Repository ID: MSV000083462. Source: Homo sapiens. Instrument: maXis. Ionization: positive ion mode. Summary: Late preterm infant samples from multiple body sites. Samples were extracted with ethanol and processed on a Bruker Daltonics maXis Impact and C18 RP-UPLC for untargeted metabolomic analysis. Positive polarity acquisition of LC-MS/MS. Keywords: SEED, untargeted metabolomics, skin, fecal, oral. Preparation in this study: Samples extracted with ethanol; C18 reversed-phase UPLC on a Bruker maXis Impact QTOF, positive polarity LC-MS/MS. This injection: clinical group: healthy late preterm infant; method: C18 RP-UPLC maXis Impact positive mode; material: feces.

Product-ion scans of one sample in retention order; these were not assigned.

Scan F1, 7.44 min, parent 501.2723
peak 501.271 / 100
peak 445.208 / 30
peak 215.049 / 17
peak 371.132 / 13
peak 427.196 / 8
peak 399.201 / 7
peak 498.336 / 7
peak 446.212 / 6
peak 401.214 / 6
peak 345.154 / 5

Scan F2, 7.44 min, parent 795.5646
peak 795.566 / 100
peak 501.272 / 5
peak 502.274 / 1
peak 479.274 / 1
peak 793.485 / 1
peak 679.446 / 1
peak 133.092 / 1

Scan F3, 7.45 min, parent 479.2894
peak 219.011 / 100
peak 137.003 / 52
peak 477.331 / 14
peak 191.015 / 13
peak 133.090 / 13
peak 275.073 / 11
peak 220.013 / 11
peak 237.021 / 11
peak 89.063 / 10
peak 476.319 / 10

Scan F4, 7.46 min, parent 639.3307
peak 325.207 / 100
peak 337.114 / 73
peak 326.211 / 16
peak 338.116 / 16
peak 89.062 / 5
peak 133.089 / 5
peak 636.431 / 3
peak 327.212 / 3
peak 177.115 / 2
peak 339.121 / 2

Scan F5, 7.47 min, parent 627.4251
peak 325.207 / 100
peak 326.210 / 18
peak 624.051 / 13
peak 337.111 / 3
peak 625.052 / 2

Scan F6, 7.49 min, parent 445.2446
peak 445.245 / 100
peak 443.346 / 67
peak 389.181 / 44
peak 315.105 / 32
peak 179.073 / 29
peak 259.041 / 25
peak 333.117 / 22
peak 343.174 / 8
peak 177.033 / 8
peak 371.169 / 7

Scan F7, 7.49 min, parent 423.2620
peak 180.994 / 100
peak 152.999 / 42
peak 162.983 / 32
peak 199.005 / 16
peak 134.988 / 10
peak 181.998 / 4
peak 237.058 / 4

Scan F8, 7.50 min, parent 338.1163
peak 298.282 / 100
peak 280.270 / 80
peak 338.117 / 22
peak 142.162 / 19
peak 299.286 / 18
peak 281.274 / 15
peak 109.105 / 13
peak 154.128 / 11
peak 277.102 / 11
peak 81.072 / 9

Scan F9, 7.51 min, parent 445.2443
peak 443.346 / 100
peak 445.244 / 57
peak 389.180 / 26
peak 315.105 / 19
peak 179.073 / 18
peak 259.041 / 16
peak 333.116 / 13
peak 287.109 / 4
peak 177.033 / 4
peak 371.169 / 4

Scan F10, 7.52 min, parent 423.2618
peak 180.994 / 100
peak 152.999 / 44
peak 162.983 / 33
peak 199.005 / 17
peak 134.988 / 10
peak 237.058 / 5
peak 181.998 / 4

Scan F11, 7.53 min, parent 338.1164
peak 298.280 / 100
peak 338.119 / 69
peak 280.271 / 57
peak 251.087 / 29
peak 207.058 / 16
peak 249.124 / 15
peak 109.105 / 15
peak 183.085 / 15
peak 321.125 / 14
peak 142.165 / 14

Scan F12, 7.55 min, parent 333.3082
peak 149.063 / 100
peak 105.036 / 25
peak 150.068 / 14
peak 215.026 / 4
peak 89.063 / 3

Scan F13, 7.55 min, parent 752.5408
peak 752.540 / 100
peak 398.271 / 4
peak 399.084 / 3
peak 221.124 / 3
peak 445.242 / 3
peak 398.770 / 2
peak 749.438 / 2
peak 417.089 / 2
peak 378.188 / 2
peak 133.088 / 2

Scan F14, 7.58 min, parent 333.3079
peak 149.064 / 100
peak 105.036 / 18
peak 150.068 / 8
peak 197.015 / 5
peak 215.031 / 3

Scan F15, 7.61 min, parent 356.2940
peak 356.293 / 100
peak 105.036 / 27
peak 340.366 / 19
peak 337.210 / 16
peak 81.073 / 13
peak 197.016 / 13
peak 163.077 / 12
peak 215.030 / 12
peak 131.005 / 11
peak 95.089 / 11

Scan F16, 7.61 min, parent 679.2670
peak 365.144 / 100
peak 337.113 / 54
peak 366.148 / 21
peak 677.495 / 20
peak 338.117 / 12
peak 367.152 / 3

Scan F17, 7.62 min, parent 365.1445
peak 365.144 / 100
peak 215.026 / 11
peak 243.104 / 7
peak 285.069 / 7
peak 343.201 / 6
peak 337.213 / 5
peak 105.036 / 5

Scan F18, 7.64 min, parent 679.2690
peak 365.144 / 100
peak 337.113 / 44
peak 366.148 / 23
peak 677.496 / 22
peak 338.116 / 11
peak 367.149 / 3

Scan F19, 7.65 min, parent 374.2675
peak 337.213 / 100
peak 149.016 / 33
peak 131.005 / 24
peak 338.218 / 20
peak 355.223 / 19
peak 167.026 / 17
peak 319.202 / 17
peak 197.126 / 11
peak 95.089 / 10
peak 263.241 / 8

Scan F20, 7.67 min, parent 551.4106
peak 374.267 / 100
peak 337.213 / 78
peak 374.769 / 65
peak 206.130 / 36
peak 197.124 / 30
peak 149.015 / 24
peak 243.149 / 18
peak 375.272 / 16
peak 338.217 / 16
peak 355.224 / 15

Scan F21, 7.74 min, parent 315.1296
peak 149.063 / 100
peak 105.035 / 35
peak 150.067 / 9

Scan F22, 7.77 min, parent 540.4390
peak 340.329 / 100
peak 283.269 / 26
peak 540.437 / 24
peak 341.332 / 23
peak 123.120 / 20
peak 102.093 / 9
peak 284.273 / 6
peak 366.344 / 4
peak 81.073 / 3
peak 342.332 / 2

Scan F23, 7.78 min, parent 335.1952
peak 149.063 / 100
peak 150.066 / 72
peak 105.036 / 55
peak 335.197 / 38
peak 185.013 / 20
peak 174.992 / 19
peak 215.028 / 19
peak 333.159 / 17
peak 155.003 / 15
peak 143.004 / 15

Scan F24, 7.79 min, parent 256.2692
peak 256.269 / 100
peak 102.095 / 12
peak 88.078 / 9
peak 116.109 / 5
peak 130.127 / 4
peak 158.156 / 2
peak 144.139 / 2
peak 95.088 / 2
peak 89.084 / 2

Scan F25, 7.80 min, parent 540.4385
peak 340.329 / 100
peak 283.270 / 39
peak 540.438 / 26
peak 341.335 / 16
peak 102.096 / 10
peak 123.121 / 8
peak 284.271 / 7
peak 366.346 / 5
peak 337.113 / 3
peak 300.301 / 3

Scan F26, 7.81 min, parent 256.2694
peak 256.269 / 100
peak 102.094 / 13
peak 88.078 / 9
peak 130.127 / 5
peak 116.108 / 3

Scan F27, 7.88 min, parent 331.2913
peak 149.063 / 100
peak 105.036 / 24
peak 150.066 / 13
peak 95.089 / 9
peak 109.103 / 8
peak 83.089 / 7
peak 329.203 / 5
peak 85.105 / 5
peak 81.072 / 4
peak 313.281 / 4

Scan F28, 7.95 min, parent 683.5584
peak 353.274 / 100
peak 350.266 / 25
peak 354.277 / 22
peak 350.767 / 11
peak 231.149 / 4
peak 351.268 / 3
peak 355.280 / 3

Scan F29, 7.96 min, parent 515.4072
peak 350.265 / 100
peak 231.147 / 54
peak 331.223 / 48
peak 350.769 / 46
peak 223.053 / 29
peak 387.251 / 26
peak 112.031 / 18
peak 313.211 / 17
peak 405.260 / 14
peak 149.015 / 14

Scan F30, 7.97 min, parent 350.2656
peak 331.222 / 100
peak 313.211 / 45
peak 149.015 / 39
peak 131.004 / 30
peak 223.053 / 25
peak 167.026 / 24
peak 112.030 / 23
peak 332.224 / 15
peak 231.148 / 9
peak 313.279 / 8
